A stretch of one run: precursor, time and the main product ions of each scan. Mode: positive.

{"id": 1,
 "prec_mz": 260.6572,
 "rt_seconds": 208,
 "data": [[209.143, 1000], [227.130, 855], [245.062, 500], [173.098, 493], [144.014, 471], [162.113, 471], [123.080, 457], [258.172, 442], [199.174, 420], [85.045, 398]]}

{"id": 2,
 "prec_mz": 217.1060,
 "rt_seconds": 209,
 "data": [[217.102, 1000], [205.069, 488], [149.063, 453], [101.060, 395], [130.099, 343], [175.958, 331], [107.087, 308], [215.026, 302], [90.975, 297], [176.122, 297]]}

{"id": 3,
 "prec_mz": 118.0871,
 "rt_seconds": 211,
 "data": [[118.086, 1000], [112.433, 221]]}

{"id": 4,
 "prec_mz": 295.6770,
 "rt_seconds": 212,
 "data": [[179.048, 1000], [162.021, 522], [144.011, 429], [116.020, 378], [295.675, 319], [179.075, 291], [253.147, 280], [211.072, 243], [83.084, 215], [145.087, 203]]}

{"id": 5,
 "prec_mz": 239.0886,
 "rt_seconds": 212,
 "data": [[239.086, 1000], [208.132, 428], [113.062, 344], [178.117, 331], [83.020, 318], [109.102, 292], [155.971, 286], [195.140, 162]]}

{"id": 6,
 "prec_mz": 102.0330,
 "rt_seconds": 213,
 "data": [[97.026, 1000], [79.014, 970], [88.020, 727]]}

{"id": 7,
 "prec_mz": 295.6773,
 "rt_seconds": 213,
 "data": [[179.052, 1000], [248.917, 584], [144.016, 531], [246.889, 504], [107.085, 496], [95.086, 487], [272.874, 487], [277.150, 487], [162.021, 451], [186.094, 451]]}

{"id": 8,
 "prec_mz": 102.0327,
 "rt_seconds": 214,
 "data": [[88.022, 1000], [97.032, 324], [88.095, 319]]}

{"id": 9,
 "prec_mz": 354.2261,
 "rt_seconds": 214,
 "data": [[354.229, 1000], [193.122, 347], [211.132, 245], [339.256, 118], [152.107, 113], [310.147, 113], [165.090, 109], [104.106, 104], [311.061, 98], [194.125, 93]]}

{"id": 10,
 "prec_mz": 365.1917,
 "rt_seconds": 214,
 "data": [[365.194, 1000], [177.112, 660], [122.028, 642], [81.067, 613], [95.086, 585], [195.047, 491], [184.068, 481], [363.420, 453], [141.094, 443], [271.205, 443]]}

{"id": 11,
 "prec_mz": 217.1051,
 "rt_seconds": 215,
 "data": [[217.104, 1000], [205.970, 657], [200.002, 528], [111.040, 481], [199.126, 463], [135.112, 435], [135.077, 417], [109.063, 407], [125.100, 380], [155.076, 370]]}

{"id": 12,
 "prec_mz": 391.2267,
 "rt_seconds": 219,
 "data": [[374.203, 1000], [213.188, 606], [179.086, 599], [199.104, 567], [348.138, 567], [219.076, 559], [353.238, 559], [195.087, 551], [179.113, 543], [327.183, 527]]}

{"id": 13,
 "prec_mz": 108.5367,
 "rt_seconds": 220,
 "data": [[98.509, 1000], [87.000, 328], [89.509, 261], [98.268, 89], [98.870, 83], [101.386, 83]]}

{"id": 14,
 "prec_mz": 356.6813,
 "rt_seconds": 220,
 "data": [[184.074, 1000], [316.103, 609], [104.109, 600], [111.086, 582], [339.216, 536], [280.916, 491], [341.221, 491], [255.214, 473], [282.050, 473], [179.105, 455]]}

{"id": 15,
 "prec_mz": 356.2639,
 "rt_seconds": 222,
 "data": [[356.261, 1000], [339.238, 812], [179.052, 768], [340.234, 643], [273.985, 625], [354.685, 625], [239.141, 616], [89.056, 607], [103.071, 554], [233.093, 527]]}

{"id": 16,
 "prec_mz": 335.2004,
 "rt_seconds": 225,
 "data": [[162.023, 1000], [335.196, 358], [318.176, 337], [116.015, 303], [319.174, 168], [163.027, 114], [83.084, 112], [164.017, 99], [149.096, 97], [144.013, 95]]}

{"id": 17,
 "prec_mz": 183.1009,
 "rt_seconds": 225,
 "data": [[95.085, 1000], [159.970, 614], [111.136, 588], [160.074, 588], [148.961, 465], [141.957, 447], [156.145, 430], [141.073, 395], [110.105, 351], [97.966, 333]]}

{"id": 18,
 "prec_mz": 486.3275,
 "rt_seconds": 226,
 "data": [[486.327, 1000], [103.076, 465], [469.301, 194], [133.085, 167], [316.848, 159], [129.087, 145], [350.221, 145], [201.992, 143], [130.046, 141], [90.069, 139]]}

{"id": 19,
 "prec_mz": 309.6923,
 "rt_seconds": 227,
 "data": [[162.021, 1000], [179.048, 908], [309.697, 449], [179.083, 405], [196.135, 361], [76.019, 353], [74.998, 344], [112.039, 335], [119.086, 330], [300.683, 326]]}

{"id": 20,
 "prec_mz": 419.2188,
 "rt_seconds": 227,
 "data": [[419.221, 1000], [179.047, 699], [95.085, 581], [373.217, 485], [401.157, 485], [162.022, 471], [220.254, 448], [135.079, 434], [403.207, 427], [263.108, 419]]}

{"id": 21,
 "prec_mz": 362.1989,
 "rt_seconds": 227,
 "data": [[163.076, 1000], [225.191, 521], [311.208, 512], [95.084, 504], [191.043, 479], [122.028, 455], [105.035, 446], [326.130, 405], [242.173, 397], [316.969, 372]]}

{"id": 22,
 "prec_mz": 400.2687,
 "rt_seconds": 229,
 "data": [[400.269, 1000], [163.153, 92], [353.125, 62], [367.208, 59], [189.100, 57], [246.739, 55], [215.892, 54], [117.094, 52], [107.113, 50], [121.068, 50]]}

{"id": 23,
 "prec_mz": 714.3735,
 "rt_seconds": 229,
 "data": [[184.073, 1000], [712.375, 464], [714.373, 393], [705.076, 290], [407.289, 262], [538.803, 238], [252.117, 222], [229.134, 214], [695.355, 214], [681.294, 210]]}

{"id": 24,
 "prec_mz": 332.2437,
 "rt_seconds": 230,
 "data": [[332.243, 1000], [145.056, 249], [149.061, 237], [85.031, 118], [255.157, 102], [321.169, 102], [146.855, 98], [250.947, 89], [97.010, 88], [134.074, 88]]}

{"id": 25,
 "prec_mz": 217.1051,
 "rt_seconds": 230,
 "data": [[217.106, 1000], [80.947, 364], [191.112, 302], [200.097, 284], [155.073, 271], [173.085, 204], [176.869, 204], [199.173, 185], [174.085, 136], [173.847, 111]]}

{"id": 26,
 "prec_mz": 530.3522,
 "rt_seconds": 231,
 "data": [[530.352, 1000], [147.102, 701], [134.090, 455], [177.110, 416], [498.505, 390], [129.091, 364], [167.101, 364], [175.041, 364], [443.719, 357], [527.292, 357]]}

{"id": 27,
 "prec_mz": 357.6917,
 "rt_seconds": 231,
 "data": [[179.049, 1000], [184.073, 860], [104.106, 659], [162.021, 541], [185.074, 234], [116.014, 228], [258.117, 148], [179.138, 120], [253.177, 113], [357.688, 104]]}

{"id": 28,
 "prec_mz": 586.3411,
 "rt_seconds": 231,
 "data": [[586.340, 1000], [261.134, 351], [305.164, 269], [369.008, 253], [352.274, 228], [245.943, 209], [302.741, 209], [306.172, 199], [137.095, 196], [574.214, 184]]}

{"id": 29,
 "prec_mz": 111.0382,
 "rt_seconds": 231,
 "data": [[98.057, 1000], [100.031, 969], [88.026, 754], [99.860, 338]]}

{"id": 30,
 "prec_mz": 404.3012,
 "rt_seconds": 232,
 "data": [[404.300, 1000], [109.106, 312], [145.049, 267], [163.091, 263], [195.107, 259], [202.124, 252], [138.909, 241], [360.681, 222], [347.173, 218], [367.242, 195]]}

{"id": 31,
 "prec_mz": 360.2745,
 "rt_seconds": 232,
 "data": [[360.275, 1000], [162.025, 158], [184.074, 155], [179.048, 153], [104.106, 138], [163.148, 130], [86.097, 121], [283.190, 116], [83.087, 89], [181.157, 88]]}

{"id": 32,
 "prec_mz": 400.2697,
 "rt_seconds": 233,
 "data": [[166.088, 1000], [336.110, 932], [400.272, 877], [364.241, 767], [315.043, 562], [349.206, 548], [387.096, 548], [276.161, 521], [267.206, 425], [383.226, 425]]}

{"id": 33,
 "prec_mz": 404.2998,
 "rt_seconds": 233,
 "data": [[404.298, 1000], [145.046, 173], [109.071, 113], [228.181, 104], [165.167, 101], [116.036, 100], [95.089, 94], [227.206, 92], [188.909, 91], [168.038, 86]]}

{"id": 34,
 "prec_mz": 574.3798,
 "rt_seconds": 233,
 "data": [[574.379, 1000], [103.076, 325], [147.105, 305], [499.258, 215], [184.079, 186], [173.114, 184], [321.187, 181], [177.120, 175], [193.121, 175], [221.877, 175]]}

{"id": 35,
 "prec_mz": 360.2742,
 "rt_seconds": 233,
 "data": [[360.276, 1000], [184.070, 913], [181.047, 310], [125.000, 223], [85.026, 212], [86.099, 194], [261.222, 194], [125.098, 191], [164.080, 188], [164.022, 183]]}

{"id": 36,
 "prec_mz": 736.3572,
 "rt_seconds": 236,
 "data": [[736.358, 1000], [677.282, 659], [167.073, 449], [301.074, 442], [173.062, 435], [505.144, 420], [442.808, 398], [86.095, 377], [721.307, 355], [104.106, 341]]}

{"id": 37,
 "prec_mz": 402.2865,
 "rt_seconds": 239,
 "data": [[402.284, 1000], [345.942, 631], [231.123, 622], [99.048, 563], [179.116, 543], [144.109, 534], [266.986, 534], [125.031, 524], [198.000, 524], [383.262, 485]]}

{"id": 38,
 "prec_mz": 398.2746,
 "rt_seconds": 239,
 "data": [[398.276, 1000], [103.075, 819], [147.101, 535], [175.136, 195], [257.228, 192], [191.126, 178], [396.193, 178], [109.065, 173], [365.207, 173], [117.090, 167]]}

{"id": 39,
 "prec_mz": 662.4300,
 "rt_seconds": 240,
 "data": [[662.431, 1000], [221.135, 550], [84.067, 527], [191.041, 489], [645.290, 458], [289.010, 450], [539.071, 435], [281.176, 427], [407.081, 412], [234.090, 405]]}

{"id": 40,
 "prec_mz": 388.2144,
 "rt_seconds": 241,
 "data": [[388.218, 1000], [267.195, 291], [99.080, 121], [149.093, 105], [167.110, 103], [231.176, 96], [122.026, 96], [151.113, 96], [249.181, 93], [133.097, 90]]}

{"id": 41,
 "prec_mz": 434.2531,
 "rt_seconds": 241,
 "data": [[434.256, 1000], [138.021, 774], [277.220, 745], [123.041, 708], [95.085, 635], [155.123, 621], [241.110, 525], [119.085, 489], [121.090, 467], [140.071, 445]]}

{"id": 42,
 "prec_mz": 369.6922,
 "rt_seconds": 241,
 "data": [[184.075, 1000], [179.046, 848], [162.020, 817], [191.074, 457], [351.230, 421], [155.014, 396], [97.099, 384], [290.251, 384], [369.692, 384], [185.070, 366]]}

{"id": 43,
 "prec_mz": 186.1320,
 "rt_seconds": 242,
 "data": [[163.117, 1000], [179.981, 504], [149.940, 496], [145.104, 430], [182.126, 405], [101.060, 347], [181.130, 223]]}

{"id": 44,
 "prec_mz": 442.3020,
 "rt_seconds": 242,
 "data": [[442.302, 1000], [103.075, 370], [147.100, 212], [253.160, 97], [219.155, 77], [191.128, 75], [165.111, 69], [139.078, 64], [360.161, 61], [208.075, 60]]}

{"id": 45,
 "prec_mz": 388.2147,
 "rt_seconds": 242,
 "data": [[122.026, 1000], [169.123, 490], [151.109, 442], [267.196, 403], [388.211, 331], [249.183, 325], [386.284, 318], [133.098, 302], [194.106, 250], [109.069, 237]]}

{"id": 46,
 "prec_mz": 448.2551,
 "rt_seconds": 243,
 "data": [[179.048, 1000], [162.023, 493], [133.100, 451], [135.118, 265], [251.202, 248], [151.111, 240], [448.256, 230], [169.122, 199], [109.099, 159], [252.202, 155]]}

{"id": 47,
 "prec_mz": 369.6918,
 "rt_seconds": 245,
 "data": [[369.693, 1000], [258.114, 769], [184.073, 745], [104.106, 625], [360.684, 582], [116.016, 505], [335.222, 476], [179.053, 433], [187.115, 351], [185.136, 336]]}

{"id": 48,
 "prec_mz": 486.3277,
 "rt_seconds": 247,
 "data": [[486.324, 1000], [192.128, 166], [87.042, 163], [87.955, 146], [103.073, 146], [385.132, 143], [462.678, 143], [444.143, 135], [177.094, 130], [164.922, 121]]}

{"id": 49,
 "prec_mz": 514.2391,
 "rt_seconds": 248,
 "data": [[497.214, 1000], [219.076, 654], [281.112, 463], [217.103, 433], [263.102, 407], [325.143, 396], [498.219, 340], [443.137, 222], [471.137, 185], [213.112, 177]]}

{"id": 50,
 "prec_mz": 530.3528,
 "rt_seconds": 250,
 "data": [[530.353, 1000], [103.076, 885], [469.248, 340], [226.808, 335], [309.185, 325], [104.080, 321], [227.152, 321], [513.110, 321], [467.166, 316], [124.082, 282]]}

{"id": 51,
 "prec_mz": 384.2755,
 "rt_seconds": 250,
 "data": [[384.279, 1000], [253.150, 295], [204.122, 279], [85.025, 266], [164.158, 266], [212.161, 266], [145.099, 242], [292.930, 238], [382.261, 217], [331.219, 213]]}

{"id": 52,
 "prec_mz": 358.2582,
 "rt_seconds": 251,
 "data": [[358.259, 1000], [137.131, 246], [155.143, 190], [299.187, 78], [95.085, 76], [145.051, 63], [356.075, 54], [83.015, 50], [277.922, 48], [162.022, 45]]}

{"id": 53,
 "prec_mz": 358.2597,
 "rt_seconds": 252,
 "data": [[358.260, 1000], [137.133, 415], [323.218, 170], [99.083, 153], [247.264, 149], [163.079, 143], [238.088, 143], [156.147, 140], [240.191, 140], [95.091, 138]]}

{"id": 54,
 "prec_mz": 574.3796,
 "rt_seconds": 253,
 "data": [[574.379, 1000], [147.104, 484], [103.074, 446], [455.181, 446], [357.213, 409], [168.110, 349], [245.143, 333], [278.187, 333], [161.029, 317], [572.216, 290]]}

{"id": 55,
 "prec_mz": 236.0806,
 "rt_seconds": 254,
 "data": [[236.080, 1000], [155.067, 146], [203.026, 110], [181.066, 107], [168.054, 104], [157.013, 100], [167.035, 92], [159.062, 89], [137.053, 83], [146.051, 80]]}

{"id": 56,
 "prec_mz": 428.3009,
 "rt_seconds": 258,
 "data": [[428.300, 1000], [99.080, 72], [341.195, 50], [225.188, 47], [225.114, 40], [191.189, 40], [107.085, 36], [189.162, 35], [308.165, 33], [416.760, 33]]}

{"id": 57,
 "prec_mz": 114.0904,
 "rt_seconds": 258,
 "data": [[114.092, 1000], [96.081, 144]]}

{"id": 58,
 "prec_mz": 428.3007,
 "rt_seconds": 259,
 "data": [[428.303, 1000], [171.085, 406], [287.134, 388], [99.044, 352], [387.214, 339], [231.173, 315], [217.156, 309], [308.972, 291], [127.073, 285], [151.147, 273]]}

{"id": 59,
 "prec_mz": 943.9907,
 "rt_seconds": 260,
 "data": [[943.977, 1000], [145.061, 273], [140.067, 258], [431.122, 258], [175.047, 255], [922.188, 251], [347.181, 233], [354.202, 215], [385.272, 211], [263.163, 204]]}

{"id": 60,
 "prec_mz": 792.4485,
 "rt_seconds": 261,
 "data": [[388.216, 1000], [758.398, 696], [290.242, 662], [133.084, 559], [255.211, 554], [273.226, 427], [113.060, 377], [790.375, 333], [80.055, 323], [239.154, 319]]}

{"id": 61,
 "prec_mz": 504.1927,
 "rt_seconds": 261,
 "data": [[213.963, 1000], [124.079, 730], [504.187, 696], [370.216, 661], [133.083, 617], [136.072, 617], [113.062, 583], [461.140, 565], [89.059, 522], [283.159, 522]]}

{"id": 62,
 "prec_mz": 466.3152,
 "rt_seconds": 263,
 "data": [[430.295, 1000], [466.310, 810], [412.287, 664], [448.299, 657], [430.359, 518], [172.033, 496], [309.255, 496], [231.203, 489], [386.038, 489], [121.099, 460]]}

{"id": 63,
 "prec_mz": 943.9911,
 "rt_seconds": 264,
 "data": [[943.996, 1000], [177.052, 371], [900.835, 361], [934.096, 361], [313.190, 345], [448.886, 320], [463.132, 304], [533.271, 304], [179.049, 289], [921.170, 289]]}

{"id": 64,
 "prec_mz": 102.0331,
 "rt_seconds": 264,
 "data": [[88.023, 1000], [79.016, 429], [88.523, 413], [90.525, 413], [97.778, 359], [99.532, 304], [97.758, 299]]}

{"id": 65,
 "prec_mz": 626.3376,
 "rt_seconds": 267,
 "data": [[89.061, 1000], [221.140, 648], [90.065, 624], [113.064, 608], [133.085, 528], [164.108, 528], [117.090, 520], [328.205, 512], [535.270, 504], [316.884, 496]]}

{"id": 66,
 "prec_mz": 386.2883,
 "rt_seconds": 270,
 "data": [[386.287, 1000], [243.194, 228], [384.277, 215], [127.118, 196], [121.101, 188], [371.227, 158], [133.109, 153], [99.079, 146], [266.236, 146], [157.049, 139]]}

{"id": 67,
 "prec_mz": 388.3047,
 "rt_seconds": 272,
 "data": [[388.305, 1000], [133.061, 321], [303.697, 301], [163.076, 295], [166.085, 285], [349.054, 275], [353.189, 275], [169.119, 264], [341.129, 254], [351.215, 254]]}

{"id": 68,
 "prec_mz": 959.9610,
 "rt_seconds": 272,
 "data": [[959.955, 1000], [767.247, 622], [102.066, 595], [153.045, 577], [428.032, 514], [341.063, 450], [771.421, 450], [222.873, 423], [743.768, 423], [441.269, 414]]}

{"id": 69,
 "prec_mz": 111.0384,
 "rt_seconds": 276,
 "data": [[88.022, 1000], [87.007, 804], [91.024, 732]]}

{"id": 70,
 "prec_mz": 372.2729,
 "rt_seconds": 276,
 "data": [[372.272, 1000], [188.999, 558], [133.104, 542], [151.148, 533], [313.200, 525], [169.153, 508], [137.137, 500], [294.118, 450], [351.942, 442], [199.008, 417]]}

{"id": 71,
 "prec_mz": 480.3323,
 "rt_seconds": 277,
 "data": [[480.335, 1000], [129.078, 468], [169.104, 468], [369.200, 456], [465.187, 424], [151.098, 411], [478.243, 399], [470.748, 380], [379.213, 367], [444.210, 354]]}

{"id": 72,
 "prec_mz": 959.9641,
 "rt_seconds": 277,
 "data": [[959.959, 1000], [843.997, 483], [167.070, 475], [124.079, 467], [900.786, 433], [849.499, 425], [694.428, 400], [292.909, 392], [144.071, 383], [384.130, 383]]}

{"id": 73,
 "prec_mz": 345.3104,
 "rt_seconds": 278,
 "data": [[345.310, 1000], [301.929, 376], [199.095, 329], [240.232, 312], [328.259, 306], [145.099, 288], [132.983, 282], [240.074, 282], [194.164, 259], [302.029, 235]]}

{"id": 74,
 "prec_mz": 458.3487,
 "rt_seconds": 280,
 "data": [[458.349, 1000], [235.159, 461], [196.138, 428], [319.178, 416], [133.099, 370], [239.089, 344], [360.263, 344], [103.040, 338], [220.945, 325], [307.014, 325]]}

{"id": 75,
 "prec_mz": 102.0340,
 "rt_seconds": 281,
 "data": [[90.524, 1000], [88.022, 510], [97.030, 320], [100.029, 320], [85.199, 31]]}

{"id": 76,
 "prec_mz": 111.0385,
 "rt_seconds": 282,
 "data": [[98.024, 1000], [88.022, 924], [74.974, 557], [99.010, 127]]}

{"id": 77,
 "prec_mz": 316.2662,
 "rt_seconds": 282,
 "data": [[159.122, 1000], [281.229, 609], [232.945, 556], [149.062, 519], [212.204, 459], [223.149, 406], [229.104, 406], [85.061, 398], [299.234, 384], [147.114, 346]]}

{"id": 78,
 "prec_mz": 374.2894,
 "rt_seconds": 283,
 "data": [[374.291, 1000], [97.116, 185], [177.157, 173], [85.025, 162], [204.125, 153], [298.217, 153], [195.173, 148], [372.193, 148], [274.199, 145], [258.895, 142]]}

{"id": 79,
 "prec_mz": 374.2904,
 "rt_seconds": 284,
 "data": [[374.291, 1000], [105.052, 111], [242.244, 102], [85.027, 99], [204.125, 96], [123.120, 86], [298.094, 75], [95.091, 72], [144.100, 69], [356.218, 63]]}

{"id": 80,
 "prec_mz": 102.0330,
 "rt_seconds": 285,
 "data": [[99.531, 1000], [97.144, 273]]}

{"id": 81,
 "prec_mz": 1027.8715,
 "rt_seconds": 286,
 "data": [[240.231, 1000], [241.237, 235], [365.279, 235], [343.295, 230], [685.584, 227], [686.583, 182], [687.575, 112], [242.238, 111], [366.280, 109], [344.333, 98]]}

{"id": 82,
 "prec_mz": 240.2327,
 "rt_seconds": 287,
 "data": [[240.234, 1000], [217.117, 82], [123.114, 81], [183.099, 77], [183.177, 77], [167.969, 75], [89.058, 68], [221.132, 66], [198.086, 61], [210.170, 61]]}

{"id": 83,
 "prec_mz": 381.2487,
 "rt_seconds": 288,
 "data": [[194.111, 1000], [345.176, 831], [209.117, 817], [277.157, 747], [178.940, 690], [223.976, 690], [107.081, 620], [142.024, 620], [358.883, 606], [113.093, 592]]}

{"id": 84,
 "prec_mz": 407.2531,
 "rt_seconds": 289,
 "data": [[139.049, 1000], [187.077, 622], [407.256, 622], [151.113, 613], [362.879, 532], [93.071, 522], [115.036, 504], [95.062, 469], [265.176, 469], [164.029, 441]]}

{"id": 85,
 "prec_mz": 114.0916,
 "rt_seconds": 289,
 "data": [[114.091, 1000], [114.453, 29]]}

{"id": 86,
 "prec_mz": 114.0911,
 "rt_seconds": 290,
 "data": [[114.091, 1000], [93.458, 184]]}

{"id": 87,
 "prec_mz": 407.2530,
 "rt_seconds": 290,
 "data": [[139.050, 1000], [122.039, 731], [380.031, 673], [324.961, 606], [349.195, 596], [100.115, 538], [121.042, 510], [253.970, 490], [124.115, 433], [164.937, 413]]}

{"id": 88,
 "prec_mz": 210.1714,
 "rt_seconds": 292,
 "data": [[100.098, 1000], [113.062, 798], [194.047, 774], [138.130, 726], [175.089, 572], [149.060, 381]]}

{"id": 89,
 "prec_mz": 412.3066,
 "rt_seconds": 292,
 "data": [[412.303, 1000], [269.212, 324], [187.058, 318], [157.045, 301], [239.132, 301], [292.862, 301], [392.848, 301], [380.108, 290], [250.094, 278], [252.932, 273]]}

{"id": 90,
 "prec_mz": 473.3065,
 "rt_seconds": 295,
 "data": [[221.135, 1000], [117.094, 585], [331.958, 548], [143.109, 497], [155.096, 437], [133.084, 415], [187.094, 415], [471.234, 415], [132.990, 408], [163.114, 400]]}

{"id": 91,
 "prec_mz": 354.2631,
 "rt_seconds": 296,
 "data": [[254.252, 1000], [354.268, 939], [107.095, 715], [137.137, 664], [167.106, 561], [294.180, 526], [115.040, 517], [97.063, 483], [140.067, 483], [90.977, 474]]}

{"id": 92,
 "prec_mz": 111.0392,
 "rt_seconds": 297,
 "data": [[99.012, 1000], [87.004, 914], [100.033, 497], [88.022, 423], [97.028, 331], [79.016, 319]]}

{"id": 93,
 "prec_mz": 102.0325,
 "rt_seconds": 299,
 "data": [[88.022, 1000], [79.018, 627], [97.028, 617], [89.023, 511]]}

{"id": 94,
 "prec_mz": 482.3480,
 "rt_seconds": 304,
 "data": [[482.347, 1000], [465.252, 254], [177.110, 208], [187.145, 205], [188.104, 202], [252.174, 202], [119.086, 199], [146.094, 195], [97.089, 192], [145.044, 186]]}

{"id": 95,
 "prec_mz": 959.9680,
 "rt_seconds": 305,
 "data": [[959.966, 1000], [503.296, 765], [478.518, 681], [459.268, 655], [375.009, 647], [213.120, 555], [855.780, 529], [738.276, 513], [561.289, 462], [870.674, 445]]}

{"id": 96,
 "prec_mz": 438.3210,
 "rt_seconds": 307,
 "data": [[438.323, 1000], [85.028, 118], [216.097, 112], [423.364, 104], [179.146, 101], [133.095, 99], [300.911, 93], [379.258, 90], [99.079, 88], [140.064, 87]]}

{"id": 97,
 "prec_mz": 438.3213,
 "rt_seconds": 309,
 "data": [[438.325, 1000], [173.148, 293], [151.045, 279], [150.137, 274], [151.152, 265], [99.079, 256], [311.152, 251], [127.107, 242], [263.973, 237], [263.250, 214]]}

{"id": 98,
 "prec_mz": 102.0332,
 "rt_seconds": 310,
 "data": [[88.022, 1000], [79.016, 419], [97.028, 357], [100.030, 324], [102.030, 324]]}

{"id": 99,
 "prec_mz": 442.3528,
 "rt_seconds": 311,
 "data": [[442.354, 1000], [440.332, 551], [100.085, 406], [85.024, 391], [161.132, 377], [424.109, 377], [109.108, 370], [293.209, 362], [135.121, 341], [147.115, 333]]}

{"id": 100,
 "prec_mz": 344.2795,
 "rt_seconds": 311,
 "data": [[344.284, 1000], [240.237, 440], [85.026, 131], [154.935, 111], [155.140, 111], [199.106, 111], [249.064, 109], [281.139, 107], [286.212, 107], [187.020, 103]]}

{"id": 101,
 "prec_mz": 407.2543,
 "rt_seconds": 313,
 "data": [[407.252, 1000], [121.042, 575], [139.047, 432], [389.244, 309], [390.311, 253], [155.141, 249], [251.083, 232], [337.182, 203], [402.118, 189], [126.103, 175]]}

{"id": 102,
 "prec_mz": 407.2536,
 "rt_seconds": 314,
 "data": [[407.252, 1000], [389.246, 642], [139.052, 595], [97.032, 503], [117.006, 416], [87.042, 393], [121.044, 341], [93.044, 324], [286.158, 324], [337.672, 312]]}

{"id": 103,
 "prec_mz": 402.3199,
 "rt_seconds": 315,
 "data": [[402.322, 1000], [400.304, 482], [342.721, 354], [154.932, 333], [144.102, 308], [175.010, 297], [371.296, 272], [226.183, 267], [377.103, 267], [163.068, 261]]}

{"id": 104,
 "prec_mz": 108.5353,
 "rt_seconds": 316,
 "data": [[87.004, 1000], [96.011, 795], [105.013, 718], [100.115, 308]]}

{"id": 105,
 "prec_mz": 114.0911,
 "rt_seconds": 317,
 "data": [[114.090, 1000], [86.065, 143]]}

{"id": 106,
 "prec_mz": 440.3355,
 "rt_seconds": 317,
 "data": [[440.338, 1000], [279.236, 139], [99.081, 104], [251.232, 103], [100.086, 99], [280.237, 90], [97.099, 87], [431.056, 87], [147.116, 84], [163.147, 81]]}

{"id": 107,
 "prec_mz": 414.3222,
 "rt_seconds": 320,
 "data": [[414.322, 1000], [268.267, 123], [355.276, 95], [144.105, 76], [149.130, 76], [399.206, 70], [335.214, 69], [145.058, 68], [85.025, 65], [376.142, 63]]}

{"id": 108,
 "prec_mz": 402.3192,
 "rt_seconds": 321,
 "data": [[402.323, 1000], [325.232, 347], [326.242, 341], [364.148, 335], [339.223, 323], [145.055, 288], [385.214, 271], [378.142, 265], [314.898, 253], [259.144, 247]]}

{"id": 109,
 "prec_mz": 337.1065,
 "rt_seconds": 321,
 "data": [[337.111, 1000], [263.970, 537], [95.086, 455], [190.015, 447], [278.914, 447], [302.071, 423], [276.109, 390], [319.089, 342], [333.038, 333], [170.122, 325]]}

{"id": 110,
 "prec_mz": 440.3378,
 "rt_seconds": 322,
 "data": [[440.338, 1000], [438.192, 304], [135.123, 244], [279.226, 244], [121.099, 241], [113.098, 233], [151.145, 229], [338.293, 222], [268.277, 211], [411.303, 195]]}

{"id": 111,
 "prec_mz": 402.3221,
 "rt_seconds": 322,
 "data": [[402.320, 1000], [298.279, 176], [85.027, 170], [383.141, 170], [101.058, 164], [145.046, 149], [147.120, 134], [144.100, 125], [185.133, 116], [223.206, 116]]}

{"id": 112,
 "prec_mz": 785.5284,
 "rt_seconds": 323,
 "data": [[268.260, 1000], [437.193, 544], [371.326, 383], [370.295, 349], [436.308, 268], [393.307, 228], [438.192, 201], [372.328, 190], [415.344, 182], [247.026, 172]]}

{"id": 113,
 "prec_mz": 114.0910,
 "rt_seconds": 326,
 "data": [[114.091, 1000], [113.068, 125], [114.327, 76], [114.200, 29]]}

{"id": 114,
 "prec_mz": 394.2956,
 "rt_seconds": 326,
 "data": [[394.294, 1000], [334.203, 261], [85.029, 242], [284.184, 227], [392.280, 214], [215.189, 211], [157.048, 202], [239.099, 202], [247.161, 202], [249.068, 199]]}

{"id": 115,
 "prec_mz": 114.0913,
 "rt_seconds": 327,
 "data": [[114.091, 1000], [114.113, 198], [114.070, 107]]}

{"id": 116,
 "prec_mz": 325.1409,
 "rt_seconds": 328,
 "data": [[325.144, 1000], [198.081, 388], [233.102, 350], [273.256, 344], [147.084, 338], [249.055, 338], [186.065, 331], [287.195, 325], [256.113, 318], [262.100, 312]]}

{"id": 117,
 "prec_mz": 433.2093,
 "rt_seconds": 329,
 "data": [[173.081, 1000], [217.112, 718], [237.138, 600], [240.176, 591], [323.197, 563], [111.044, 555], [313.232, 545], [424.220, 518], [316.661, 500], [229.942, 491]]}

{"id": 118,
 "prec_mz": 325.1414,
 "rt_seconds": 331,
 "data": [[142.940, 1000], [111.128, 480], [325.143, 473], [135.121, 467], [308.249, 407], [306.141, 400], [310.245, 327], [323.154, 280], [280.127, 87], [90.118, 40]]}

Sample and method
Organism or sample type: Homo sapiens
Acquired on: maXis
Material: skin swab, Armpit
Clinical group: healthy
Treatment: personal products before study
Time: week 0.5
Method: C18 positive ESI, maXis Q-TOF
Project: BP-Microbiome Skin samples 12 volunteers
